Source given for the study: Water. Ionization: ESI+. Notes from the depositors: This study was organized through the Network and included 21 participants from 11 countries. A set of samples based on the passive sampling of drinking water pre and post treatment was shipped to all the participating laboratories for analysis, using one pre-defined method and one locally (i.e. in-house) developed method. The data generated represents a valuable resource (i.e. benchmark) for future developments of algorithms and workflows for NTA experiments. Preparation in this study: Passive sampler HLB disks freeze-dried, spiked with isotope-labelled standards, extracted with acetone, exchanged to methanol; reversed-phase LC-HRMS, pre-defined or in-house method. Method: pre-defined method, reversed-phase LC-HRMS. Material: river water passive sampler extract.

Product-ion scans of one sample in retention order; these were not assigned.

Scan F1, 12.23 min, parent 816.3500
740.2445 28
740.2330 36
740.2216 28
739.2671 23
739.2441 100
739.2289 45
739.2213 66
705.3776 24
675.4099 21
643.3018 22

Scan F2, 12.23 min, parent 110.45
91.0538 18
91.0497 13
80.9720 12
77.0369 19
67.0530 14
65.0372 12
62.9273 27
59.0718 27
58.0640 100
55.0533 12

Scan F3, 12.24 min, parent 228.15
133.1028 82
133.0995 84
121.1002 99
119.0834 96
107.0824 94
105.0670 85
95.0839 98
91.0538 84
57.0682 85
55.0523 100

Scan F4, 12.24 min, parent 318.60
303.1564 6
303.1515 6
205.0421 14
205.0381 11
167.0456 3
167.0401 4
166.0473 7
165.0467 100
98.9805 2
69.0681 3

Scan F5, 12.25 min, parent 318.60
303.1540 9
303.1491 6
205.0442 11
205.0401 11
167.0438 4
167.0383 4
166.0546 5
166.0510 7
165.0467 100
69.0669 3

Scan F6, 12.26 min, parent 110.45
91.0524 16
80.9708 9
77.0369 15
67.0518 11
65.0372 14
62.9285 25
62.9262 24
59.0707 25
58.0641 100
55.0534 13

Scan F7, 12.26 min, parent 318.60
303.1516 6
270.2767 3
205.0442 16
167.0456 3
167.0420 5
167.0383 4
166.0510 6
166.0474 6
165.0468 100
69.0681 5

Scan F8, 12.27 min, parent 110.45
91.0524 17
80.9720 17
79.0533 14
77.0381 18
67.0530 13
65.0360 14
62.9273 26
59.0707 29
58.0641 100
55.0534 19

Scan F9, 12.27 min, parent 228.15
121.0972 73
119.0834 73
109.0995 61
107.0839 100
105.0699 69
105.0670 77
95.0839 65
93.0688 80
91.0524 76
55.0534 90

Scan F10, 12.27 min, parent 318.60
316.3167 8
303.1491 8
205.0482 9
205.0442 12
205.0402 13
205.0341 7
166.0510 10
166.0474 10
165.0468 100
98.9833 7

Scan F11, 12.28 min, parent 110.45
91.0538 14
80.9745 12
79.0521 10
77.0369 16
67.0553 10
65.0372 13
62.9273 29
59.0718 34
58.0641 100
55.0534 14

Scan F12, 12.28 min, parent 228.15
119.0834 81
107.0839 93
107.0810 74
105.0684 98
95.0853 78
95.0825 77
93.0687 100
91.0538 78
57.0682 74
55.0523 86

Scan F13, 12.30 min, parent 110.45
91.0524 13
80.9720 14
79.0508 9
77.0368 15
67.0530 11
65.0371 14
62.9273 31
59.0717 30
58.0640 100
55.0523 12

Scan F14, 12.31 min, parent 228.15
119.0834 85
107.0824 83
105.0684 81
93.0701 91
93.0674 79
91.0537 76
91.0510 70
81.0693 100
69.0692 64
55.0523 77

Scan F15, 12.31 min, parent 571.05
555.2748 26
541.3082 28
536.2933 27
535.2957 76
535.2859 100
535.2730 48
531.2953 28
527.2776 29
527.2648 31
525.2649 26

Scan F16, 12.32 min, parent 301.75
166.0545 7
166.0491 10
165.0467 100
145.1002 6
133.0979 6
119.0849 8
107.0839 6
107.0810 6
69.0692 7
55.0554 6

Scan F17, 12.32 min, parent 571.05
541.3082 17
536.2933 30
535.2859 100
535.2697 31
529.3007 16
527.2679 20
525.3067 17
521.2862 16
515.2843 17
513.3264 19

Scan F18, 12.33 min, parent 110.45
91.0525 9
80.9720 13
79.0521 7
77.0369 10
67.0519 8
65.0372 8
62.9274 25
59.0718 25
58.0641 100
55.0534 10

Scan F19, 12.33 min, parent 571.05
543.2797 16
537.2889 17
536.3066 20
536.2969 31
536.2871 30
536.2774 22
535.3123 23
535.2896 98
535.2831 100
513.2981 16

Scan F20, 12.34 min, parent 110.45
93.0430 8
80.9720 9
80.9695 8
77.0369 10
67.0542 9
62.9274 24
59.0729 23
59.0707 23
58.0641 100
55.0523 12

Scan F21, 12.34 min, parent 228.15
119.0835 69
107.0839 62
105.0685 100
105.0656 64
93.0688 100
93.0661 63
91.0538 77
91.0511 74
77.0381 58
55.0534 63

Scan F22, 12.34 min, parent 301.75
167.0438 5
166.0510 9
166.0474 13
166.0438 5
165.0468 100
164.0384 3
145.0970 3
133.0980 3
69.0669 6
55.0523 5

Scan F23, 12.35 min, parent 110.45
91.0525 14
80.9733 13
80.9708 15
77.0369 17
67.0519 15
65.0372 13
62.9274 28
59.0718 33
58.0641 100
55.0523 14

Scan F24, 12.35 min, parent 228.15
133.0996 62
119.0850 95
119.0819 62
107.0839 75
105.0685 100
95.0839 76
93.0688 87
91.0525 99
79.0521 63
55.0534 81

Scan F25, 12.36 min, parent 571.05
545.2678 19
536.2872 38
535.2864 100
531.2957 16
527.2974 15
525.2814 14
523.3013 14
513.3236 17
511.2964 15
511.2805 14

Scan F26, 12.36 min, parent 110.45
93.0417 9
91.0525 10
80.9708 12
77.0369 15
67.0519 12
65.0372 9
62.9274 29
59.0718 27
58.0641 100
55.0534 14

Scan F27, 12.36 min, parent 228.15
119.0850 69
109.0995 56
107.0825 78
105.0670 81
95.0839 70
93.0674 100
91.0538 73
91.0498 61
77.0369 64
55.0523 96

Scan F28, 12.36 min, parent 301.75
221.1172 3
167.0438 2
167.0384 3
166.0474 8
165.0486 100
164.0348 2
132.0651 2
69.0681 4
57.0682 3
55.0523 4

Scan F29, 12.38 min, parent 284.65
279.2821 100
279.2751 91
279.0945 38
269.1541 37
269.1495 37
201.0456 36
157.0995 30
131.0829 33
107.0825 39
105.0685 42

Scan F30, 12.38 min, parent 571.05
541.2563 26
537.2695 28
536.2840 29
535.2897 100
531.2892 24
529.2786 27
527.3200 29
527.2652 24
512.2809 31
511.2870 41
